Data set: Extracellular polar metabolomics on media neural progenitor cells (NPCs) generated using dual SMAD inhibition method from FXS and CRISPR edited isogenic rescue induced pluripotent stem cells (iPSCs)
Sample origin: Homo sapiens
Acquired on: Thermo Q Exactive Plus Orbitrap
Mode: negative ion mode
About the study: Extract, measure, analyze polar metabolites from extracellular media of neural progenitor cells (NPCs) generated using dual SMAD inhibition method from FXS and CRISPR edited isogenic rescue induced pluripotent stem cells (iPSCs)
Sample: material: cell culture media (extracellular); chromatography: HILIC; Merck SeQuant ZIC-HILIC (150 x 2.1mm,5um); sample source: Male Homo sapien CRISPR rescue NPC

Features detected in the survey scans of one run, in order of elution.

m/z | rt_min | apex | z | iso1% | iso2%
135.019 | 8.53 | 9.6e4 | - | - | -
172.949 | 8.53 | 7.2e4 | - | - | -
150.041 | 8.53 | 7.1e4 | - | - | -
269.116 | 8.53 | 7.1e4 | - | - | -
93.045 | 8.53 | 7.0e4 | - | - | -
155.045 | 8.53 | 6.6e4 | - | - | -
147.055 | 8.53 | 6.6e4 | - | - | -
242.068 | 8.53 | 6.5e4 | - | - | -
117.045 | 8.53 | 6.5e4 | - | - | -
292.016 | 8.53 | 6.3e4 | - | - | -
236.056 | 8.54 | 6.1e5 | - | - | -
284.099 | 8.54 | 2.9e5 | 1 | 12 | -
272.087 | 8.54 | 2.3e5 | 1 | 10 | -
167.057 | 8.56 | 6.7e4 | - | - | -
364.889 | 8.56 | 5.7e4 | - | - | -
337.968 | 8.56 | 2.2e5 | - | - | -
355.978 | 8.58 | 4.7e5 | 1 | 16 | 8
231.060 | 8.58 | 3.1e5 | - | - | -
72.008 | 8.58 | 2.9e5 | - | - | -
279.000 | 8.58 | 1.8e5 | - | - | -
182.012 | 8.58 | 1.8e5 | - | - | -
279.998 | 8.58 | 1.8e5 | - | - | -
146.038 | 8.58 | 1.7e5 | - | - | -
164.001 | 8.58 | 1.2e5 | - | - | -
133.991 | 8.58 | 7.8e4 | - | - | -
137.986 | 8.58 | 6.8e4 | - | - | -
247.990 | 8.58 | 6.6e4 | - | - | -
131.090 | 8.58 | 6.0e4 | - | - | -
299.983 | 8.58 | 5.9e4 | - | - | -
488.163 | 8.58 | 6.5e5 | 1 | 20 | 4
314.097 | 8.58 | 9.6e4 | 1 | 13 | -
152.001 | 8.60 | 5.9e5 | - | - | -
133.051 | 8.60 | 4.1e5 | - | - | -
150.022 | 8.60 | 3.8e5 | - | - | -
235.072 | 8.60 | 2.8e5 | - | - | -
166.017 | 8.60 | 1.6e5 | - | - | -
180.033 | 8.60 | 1.4e5 | - | - | -
120.995 | 8.60 | 1.4e5 | - | - | -
238.108 | 8.60 | 1.1e5 | - | - | -
280.005 | 8.60 | 7.2e4 | - | - | -
241.979 | 8.60 | 6.0e4 | - | - | -
411.057 | 8.61 | 6.4e4 | 1 | 16 | -
146.035 | 8.63 | 2.2e5 | - | - | -
359.045 | 8.63 | 1.3e5 | 1 | 9 | -
255.070 | 8.63 | 1.1e5 | - | - | -
295.052 | 8.63 | 8.9e4 | - | - | -
224.056 | 8.63 | 8.2e4 | - | - | -
193.061 | 8.63 | 7.1e4 | - | - | -
97.181 | 8.63 | 6.6e4 | - | - | -
273.071 | 8.63 | 2.0e5 | - | - | -
320.011 | 8.65 | 4.2e5 | - | - | -
144.066 | 8.65 | 2.9e5 | - | - | -
147.042 | 8.65 | 2.4e5 | - | - | -
110.974 | 8.65 | 2.1e5 | - | - | -
151.061 | 8.65 | 1.4e5 | - | - | -
75.027 | 8.65 | 1.2e5 | - | - | -
337.051 | 8.65 | 1.1e5 | 1 | 18 | -
475.966 | 8.65 | 1.1e5 | - | - | -
165.066 | 8.65 | 1.0e5 | - | - | -
143.070 | 8.65 | 8.6e4 | - | - | -
301.053 | 8.65 | 8.1e4 | - | - | -
153.029 | 8.65 | 7.5e4 | - | - | -
289.036 | 8.65 | 6.6e4 | - | - | -
315.081 | 8.66 | 5.0e5 | 1 | 13 | -
315.069 | 8.66 | 8.1e4 | 1 | 16 | 11
397.989 | 8.68 | 6.8e5 | 1 | 17 | 10
337.063 | 8.68 | 2.3e5 | 1 | 9 | -
139.006 | 8.68 | 2.1e5 | - | - | -
297.022 | 8.68 | 1.8e5 | - | - | -
94.991 | 8.68 | 1.4e5 | - | - | -
103.998 | 8.68 | 1.3e5 | - | - | -
353.028 | 8.68 | 1.1e5 | 1 | 12 | -
331.046 | 8.68 | 1.1e5 | 1 | 9 | -
166.050 | 8.68 | 1.0e5 | - | - | -
457.955 | 8.68 | 9.9e4 | 1 | 16 | 11
273.058 | 8.68 | 8.1e4 | - | - | -
237.005 | 8.68 | 8.0e4 | - | - | -
302.001 | 8.68 | 5.8e4 | - | - | -
159.029 | 8.70 | 5.0e5 | - | - | -
156.029 | 8.70 | 1.7e5 | - | - | -
267.012 | 8.70 | 1.7e5 | - | - | -
74.992 | 8.70 | 1.4e5 | - | - | -
186.040 | 8.70 | 1.1e5 | - | - | -
78.973 | 8.70 | 9.9e4 | - | - | -
379.978 | 8.70 | 8.7e4 | 1 | 12 | -
158.126 | 8.70 | 7.1e4 | - | - | -
80.964 | 8.72 | 6.1e5 | - | - | -
148.051 | 8.72 | 4.6e5 | - | - | -
168.027 | 8.72 | 4.2e5 | - | - | -
146.052 | 8.72 | 2.2e5 | - | - | -
140.045 | 8.72 | 1.1e5 | - | - | -
221.067 | 8.72 | 5.7e4 | - | - | -
247.039 | 8.75 | 1.9e5 | - | - | -
345.029 | 8.75 | 6.7e4 | - | - | -
102.026 | 8.75 | 6.2e4 | - | - | -
114.018 | 8.77 | 5.7e5 | - | - | -
301.065 | 8.77 | 2.1e5 | - | - | -
209.934 | 8.77 | 9.5e4 | - | - | -
117.054 | 8.77 | 6.6e4 | - | - | -
259.055 | 8.77 | 6.6e4 | - | - | -
